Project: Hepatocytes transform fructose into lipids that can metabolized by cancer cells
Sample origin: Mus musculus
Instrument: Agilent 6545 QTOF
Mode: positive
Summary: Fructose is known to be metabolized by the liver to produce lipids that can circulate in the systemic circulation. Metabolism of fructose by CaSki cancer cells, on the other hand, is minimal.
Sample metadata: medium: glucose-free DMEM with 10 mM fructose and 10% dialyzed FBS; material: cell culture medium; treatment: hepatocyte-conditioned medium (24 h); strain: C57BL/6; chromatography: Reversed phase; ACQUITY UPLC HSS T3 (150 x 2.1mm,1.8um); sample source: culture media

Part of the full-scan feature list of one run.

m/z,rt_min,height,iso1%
896.8,23.47,4.2e2,-
927.7,23.48,4.3e2,-
901.7,23.48,2.8e2,-
440.4,23.50,3.3e2,-
225.2,23.51,3.2e2,-
808.7,23.52,4.8e2,-
834.8,23.54,4.7e2,-
528.6,23.56,3.3e2,-
478.4,23.57,4.6e2,-
1303.4,23.59,5.1e2,122
1278.4,23.59,3.8e2,-
1276.4,23.61,4.0e2,-
1277.4,23.62,5.4e2,-
924.8,23.62,3.7e2,-
872.8,23.62,3.9e2,-
903.7,23.62,3.1e2,-
672.4,23.65,3.2e2,-
744.5,23.65,2.5e2,-
796.7,23.67,5.1e2,63
211.2,23.67,3.0e2,-
866.8,23.67,2.6e2,-
678.5,23.67,2.9e2,-
827.7,23.68,4.9e2,57
836.6,23.69,2.6e2,-
932.9,23.70,4.2e2,-
908.6,23.70,2.7e2,-
788.5,23.72,3.0e2,-
958.9,23.74,4.9e2,-
1377.4,23.76,4.1e2,-
502.4,23.77,3.3e2,-
970.9,23.77,3.0e2,-
810.7,23.78,3.4e2,-
1352.4,23.78,3.2e2,-
805.5,23.80,2.5e2,-
792.6,23.81,4.6e2,-
836.7,23.82,4.9e2,-
906.8,23.83,3.8e2,-
862.8,23.84,4.1e2,73
836.8,23.86,4.1e2,82
526.4,23.90,2.5e2,-
1452.4,23.91,5.2e2,91
478.4,23.91,3.6e2,-
893.5,23.93,3.0e2,-
1426.4,23.93,2.9e2,-
634.5,23.96,3.0e2,-
934.9,23.98,5.0e2,67
688.6,23.98,4.4e2,-
960.9,23.99,5.0e2,-
972.9,24.02,3.6e2,-
882.8,24.03,4.3e2,-
678.5,24.06,3.3e2,-
1527.4,24.07,4.9e2,73
502.4,24.11,4.9e2,-
482.4,24.12,3.3e2,-
371.2,24.13,3.4e2,-
864.6,24.13,3.2e2,-
239.2,24.14,3.3e2,-
792.6,24.14,3.1e2,-
1601.4,24.17,4.0e2,85
904.8,24.27,5.3e2,-
922.9,24.28,4.7e2,-
792.6,24.28,3.5e2,-
656.4,24.28,2.8e2,-
936.6,24.29,3.7e2,-
717.6,24.29,3.6e2,-
974.9,24.30,4.8e2,-
672.4,24.30,3.5e2,-
836.6,24.30,3.0e2,-
905.8,24.30,3.6e2,-
227.2,24.30,2.7e2,-
716.6,24.33,3.4e2,-
678.5,24.39,2.9e2,-
526.4,24.40,3.5e2,-
836.6,24.40,2.8e2,-
864.5,24.42,3.3e2,-
744.5,24.43,3.8e2,-
908.6,24.44,3.2e2,-
980.6,24.45,2.9e2,-
502.4,24.47,5.1e2,-
1294.1,24.47,4.6e2,-
722.5,24.47,2.9e2,-
1268.1,24.48,3.5e2,105
788.5,24.48,3.4e2,-
1295.1,24.50,3.9e2,-
788.5,24.56,3.1e2,-
257.2,24.59,2.8e2,-
700.4,24.64,3.1e2,-
440.4,24.66,4.9e2,-
832.5,24.69,3.0e2,-
864.5,24.70,3.0e2,-
526.4,24.74,3.4e2,-
672.4,24.76,3.9e2,-
673.6,24.82,5.4e2,-
700.4,24.84,3.8e2,-
478.4,24.85,4.7e2,-
1272.2,24.85,4.6e2,105
239.2,24.88,5.0e2,-
864.5,24.88,2.5e2,-
849.5,24.89,2.8e2,-
908.6,24.90,2.9e2,-
570.5,24.90,2.7e2,-
257.2,24.91,4.3e2,-
722.5,24.91,3.6e2,-
766.5,24.93,2.7e2,-
832.5,24.96,3.3e2,-
788.5,24.96,3.1e2,-
656.4,24.98,2.8e2,-
952.6,24.98,3.2e2,-
371.2,25.03,3.2e2,-
908.6,25.03,3.1e2,-
722.5,25.03,3.1e2,-
213.2,25.03,5.4e2,-
980.6,25.04,3.8e2,-
836.6,25.04,3.4e2,-
226.2,25.06,3.2e2,-
766.5,25.06,2.9e2,-
820.5,25.08,2.8e2,-
744.5,25.09,3.6e2,-
672.4,25.11,3.9e2,-
722.5,25.11,2.8e2,-
805.5,25.13,3.1e2,-
473.4,25.15,4.5e2,-
656.4,25.17,3.5e2,-
849.5,25.17,3.4e2,-
766.5,25.18,3.0e2,-
908.6,25.18,3.9e2,-
482.4,25.19,4.1e2,-
1123.9,25.24,2.8e2,-
678.5,25.30,2.9e2,-
864.5,25.30,2.7e2,-
788.5,25.30,2.4e2,-
980.6,25.33,3.4e2,-
766.5,25.33,3.1e2,-
744.5,25.37,3.6e2,-
488.4,25.38,4.1e2,-
526.4,25.43,5.5e2,-
805.5,25.46,3.0e2,-
864.5,25.47,2.5e2,-
678.5,25.49,3.6e2,-
936.6,25.52,4.6e2,-
952.6,25.54,3.7e2,-
766.5,25.54,3.1e2,-
672.4,25.55,4.2e2,-
530.4,25.55,3.6e2,-
836.6,25.57,2.9e2,-
908.6,25.61,2.9e2,-
722.5,25.61,2.8e2,-
820.5,25.65,2.9e2,-
678.5,25.66,2.6e2,-
805.5,25.68,3.1e2,-
438.4,25.70,2.6e2,-
482.4,25.71,3.1e2,-
722.5,25.73,2.3e2,-
908.6,25.74,2.6e2,-
788.5,25.76,2.3e2,-
716.4,25.78,4.9e2,-
836.6,25.80,3.7e2,-
766.5,25.81,3.1e2,-
832.5,25.81,2.8e2,-
488.4,25.84,3.9e2,-
744.5,25.84,3.4e2,-
908.6,25.84,2.9e2,-
792.6,25.88,4.7e2,-
678.5,25.89,3.1e2,-
722.5,25.92,2.5e2,-
672.4,25.95,3.4e2,-
700.4,25.95,2.8e2,-
761.5,25.98,3.0e2,-
864.5,25.98,2.9e2,-
722.5,26.00,3.5e2,-
488.4,26.05,3.5e2,-
526.4,26.05,3.0e2,-
908.6,26.05,2.8e2,-
820.5,26.08,2.8e2,-
570.5,26.09,2.8e2,-
836.6,26.12,3.5e2,-
482.4,26.12,3.5e2,-
908.6,26.14,2.7e2,-
792.6,26.15,3.5e2,-
849.5,26.17,3.8e2,-
980.6,26.17,3.8e2,-
526.4,26.18,3.6e2,-
722.5,26.18,2.9e2,-
672.4,26.20,3.4e2,-
864.5,26.20,2.6e2,-
836.6,26.24,2.8e2,-
820.5,26.30,3.2e2,-
700.4,26.30,3.1e2,-
478.4,26.31,3.9e2,-
864.5,26.34,2.7e2,-
672.4,26.39,3.9e2,-
570.5,26.40,2.5e2,-
836.6,26.42,2.8e2,-
766.5,26.44,2.6e2,-
864.5,26.47,3.6e2,-
820.5,26.48,3.1e2,-
700.4,26.48,3.0e2,-
836.6,26.48,2.8e2,-
488.4,26.54,3.5e2,-
440.4,26.67,4.1e2,-
788.5,26.67,3.3e2,-
478.4,26.68,4.2e2,-
678.5,26.71,2.9e2,-
908.6,26.73,2.7e2,-
980.6,26.73,2.7e2,-
792.6,26.74,3.5e2,-
700.4,26.74,2.7e2,-
805.5,26.76,3.3e2,-
792.6,26.80,3.9e2,-
488.4,26.83,3.3e2,-
526.4,26.87,3.2e2,-
678.5,26.87,2.7e2,-
